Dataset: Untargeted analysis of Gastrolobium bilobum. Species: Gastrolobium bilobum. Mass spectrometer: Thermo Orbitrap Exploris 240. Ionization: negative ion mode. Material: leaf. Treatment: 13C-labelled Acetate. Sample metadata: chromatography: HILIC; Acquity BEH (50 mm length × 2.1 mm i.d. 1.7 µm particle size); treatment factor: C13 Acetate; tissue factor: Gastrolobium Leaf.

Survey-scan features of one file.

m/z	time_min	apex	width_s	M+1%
325.2387	0.18	8.2e4	1	-
469.3173	0.18	7.9e4	1	-
415.2819	0.18	7.2e4	1	-
230.0281	0.18	6.4e4	1	-
391.8711	0.18	6.4e4	2	-
335.0514	0.18	6.2e4	1	-
234.0255	0.18	5.3e4	1	-
418.2732	0.18	4.6e5	1	33
459.2025	0.18	2.6e5	1	26
403.2814	0.18	2.5e5	1	-
384.2150	0.18	2.4e5	1	27
224.1657	0.18	1.6e5	1	-
307.1553	0.18	1.3e5	1	-
444.2967	0.18	1.2e5	1	-
385.2349	0.18	1.1e5	1	-
313.1656	0.18	1.0e5	2	-
455.2636	0.18	9.5e4	1	-
432.2717	0.18	8.4e4	1	-
231.9466	0.18	7.0e4	2	-
399.2506	0.18	6.7e4	1	-
323.1501	0.18	6.4e4	2	-
429.2963	0.18	6.5e5	1	22
473.2826	0.18	5.3e5	1	40
138.0197	0.18	5.3e5	1	-
501.2690	0.18	4.2e5	1	35
341.1607	0.18	2.1e5	1	33
411.3480	0.18	2.1e5	1	23
281.1395	0.18	2.0e5	1	-
220.0979	0.18	1.5e5	1	-
518.2591	0.18	1.3e5	1	-
251.1652	0.18	1.2e5	1	-
297.1705	0.18	1.1e5	1	-
165.0306	0.18	1.0e5	1	-
311.1865	0.18	8.8e4	1	-
249.9423	0.18	8.2e4	2	-
453.3589	0.18	8.0e4	1	-
333.2075	0.18	6.9e4	2	-
426.2865	0.18	6.5e4	1	-
225.0769	0.18	6.3e4	1	-
210.0772	0.18	6.0e4	1	-
251.1290	0.18	5.4e4	3	-
327.1450	0.18	5.0e4	1	-
385.2960	0.19	5.5e5	1	13
311.2229	0.19	5.4e5	1	22
271.2280	0.19	4.4e5	1	14
421.1418	0.19	4.0e5	1	25
311.1502	0.19	3.2e5	1	26
309.2073	0.19	2.9e5	1	18
283.1914	0.19	2.5e5	1	-
376.1879	0.19	2.1e5	1	-
425.3271	0.19	1.9e5	1	-
377.2296	0.19	1.6e5	1	-
269.1759	0.19	1.5e5	1	-
281.1759	0.19	1.5e5	1	-
400.2707	0.19	1.4e5	1	-
297.2071	0.19	1.3e5	1	-
335.2234	0.19	1.1e5	1	-
337.2388	0.19	1.0e5	1	-
442.2812	0.19	9.5e4	1	-
197.0205	0.19	9.3e4	1	-
371.1535	0.19	8.7e4	1	-
491.2402	0.19	8.6e4	1	-
238.0723	0.19	7.8e4	1	-
371.1711	0.19	7.6e4	2	-
336.8588	0.19	7.3e4	1	-
371.2440	0.19	7.0e4	1	-
165.9791	0.19	6.4e4	1	-
255.1234	0.19	5.9e4	1	-
476.1984	0.19	5.5e4	2	-
430.2269	0.19	5.2e5	1	-
309.1709	0.19	4.8e5	1	20
240.1605	0.19	3.9e5	1	-
418.2198	0.19	2.6e5	1	20
403.2084	0.19	2.2e5	1	-
255.1603	0.19	2.1e5	1	-
325.2021	0.19	1.9e5	1	-
394.2197	0.19	1.6e5	1	-
417.2610	0.19	1.6e5	1	-
267.1603	0.19	1.5e5	1	-
299.2229	0.19	1.4e5	2	-
198.9885	0.19	1.3e5	1	-
401.2658	0.19	1.3e5	1	-
443.2766	0.19	9.5e4	1	-
401.2298	0.19	9.3e4	1	-
169.0507	0.19	8.9e4	1	-
285.1169	0.19	8.6e4	1	-
434.2149	0.19	8.1e4	1	-
349.8673	0.19	8.0e4	2	-
405.2054	0.19	7.8e4	1	-
283.1551	0.19	7.2e4	2	-
495.2961	0.19	6.9e4	1	-
323.1869	0.19	6.9e4	2	-
384.2757	0.19	6.9e4	1	-
225.1497	0.19	6.8e4	1	-
455.3746	0.19	6.7e4	1	-
271.1551	0.19	5.6e4	2	-
217.0353	0.19	5.4e4	1	-
357.1555	0.19	5.3e4	2	-
353.2333	0.19	5.2e4	1	-
297.1351	0.19	5.2e4	2	-
335.1547	0.19	5.0e4	1	-
446.3125	0.19	5.9e5	1	-
320.1828	0.19	5.4e5	1	18
274.1772	0.19	5.1e5	1	12
433.3276	0.19	4.9e5	1	27
299.1500	0.19	4.6e5	1	-
416.3384	0.19	4.6e5	1	18
432.3334	0.19	4.3e5	1	-
449.3238	0.19	4.1e5	1	20
313.2386	0.19	3.1e5	2	21
200.1041	0.19	2.9e5	1	-
247.1188	0.19	1.9e5	1	-
121.0295	0.19	1.7e5	1	-
310.1543	0.19	1.6e5	1	-
406.3095	0.19	1.5e5	1	-
499.1713	0.19	1.3e5	1	-
392.0812	0.19	1.3e5	1	-
257.1395	0.19	1.2e5	1	-
422.3043	0.19	9.9e4	1	-
287.0445	0.19	8.0e4	1	-
199.0612	0.19	7.7e4	2	-
206.0823	0.19	7.1e4	1	-
369.2648	0.19	6.3e4	1	-
163.0401	0.19	5.8e4	1	-
171.0299	0.19	5.2e4	1	-
424.3014	0.19	5.2e4	1	-
337.1732	0.19	5.5e5	1	13
209.1547	0.19	4.7e5	1	13
476.2978	0.19	3.2e5	1	24
99.0200	0.19	2.7e5	1	-
241.1445	0.19	1.9e5	2	18
427.2449	0.19	1.7e5	1	-
229.1810	0.19	1.7e5	1	-
316.1402	0.19	1.0e5	1	-
449.2792	0.19	9.3e4	1	-
241.0392	0.19	9.2e4	1	-
479.2976	0.19	8.5e4	1	-
427.3428	0.19	7.3e4	1	-
374.2186	0.19	6.8e4	1	-
399.0754	0.19	6.5e4	1	-
492.2931	0.19	6.3e4	1	-
245.0667	0.19	6.2e4	2	-
382.0726	0.19	5.6e4	1	-
219.0985	0.20	5.6e5	1	-
165.0557	0.20	4.4e5	1	-
233.1030	0.20	2.9e5	1	-
436.2834	0.20	2.4e5	1	28
356.1712	0.20	1.6e5	1	-
327.2542	0.20	7.4e4	1	-
181.0870	0.20	7.0e4	1	-
203.1038	0.20	6.3e4	1	-
209.0699	0.20	6.1e4	1	-
399.2177	0.20	5.7e4	1	-
270.1430	0.20	5.1e4	1	-
483.1621	0.20	1.6e5	1	-
407.2531	0.20	1.6e5	1	-
231.0511	0.20	1.2e5	1	-
485.1953	0.20	6.6e4	1	-
202.0738	0.20	5.8e4	1	-
313.2022	0.20	5.9e5	2	16
321.2106	0.20	2.7e5	1	-
453.2586	0.20	2.0e5	1	-
333.1669	0.20	1.7e5	1	-
475.1976	0.20	1.5e5	2	-
270.1711	0.20	1.4e5	1	-
439.1907	0.20	1.3e5	1	-
243.0873	0.20	9.1e4	1	-
456.1437	0.20	5.4e4	1	-
331.1875	0.20	3.5e5	1	20
502.0901	0.20	2.9e5	1	22
500.0922	0.20	2.8e5	1	-
378.2505	0.20	1.8e5	1	21
475.0714	0.20	1.7e5	1	-
473.0735	0.20	1.7e5	1	-
186.9199	0.20	1.6e5	1	-
256.1555	0.20	1.5e5	1	-
303.1561	0.20	1.4e5	1	-
477.2819	0.20	1.2e5	1	-
195.0663	0.20	1.2e5	1	-
435.2716	0.20	9.1e4	2	-
304.1685	0.20	8.8e4	1	-
136.0404	0.20	7.9e4	1	-
320.1461	0.20	7.7e4	1	-
439.1536	0.20	7.7e4	1	-
335.1839	0.20	5.0e4	2	-
249.1496	0.21	6.2e5	1	14
183.0047	0.21	4.0e5	1	-
135.9710	0.21	4.0e5	1	-
458.2726	0.21	8.5e4	1	-
302.1974	0.21	7.3e4	1	-
345.1320	0.21	6.7e4	1	-
282.2075	0.21	6.6e4	1	-
382.1846	0.21	6.5e4	1	-
319.1878	0.21	5.2e4	2	-
522.2756	0.21	6.5e5	1	31
337.2055	0.21	3.8e5	1	19
216.0990	0.21	3.6e5	1	-
279.0945	0.21	3.1e5	1	-
294.1825	0.21	1.9e5	1	-
495.2565	0.21	1.8e5	1	24
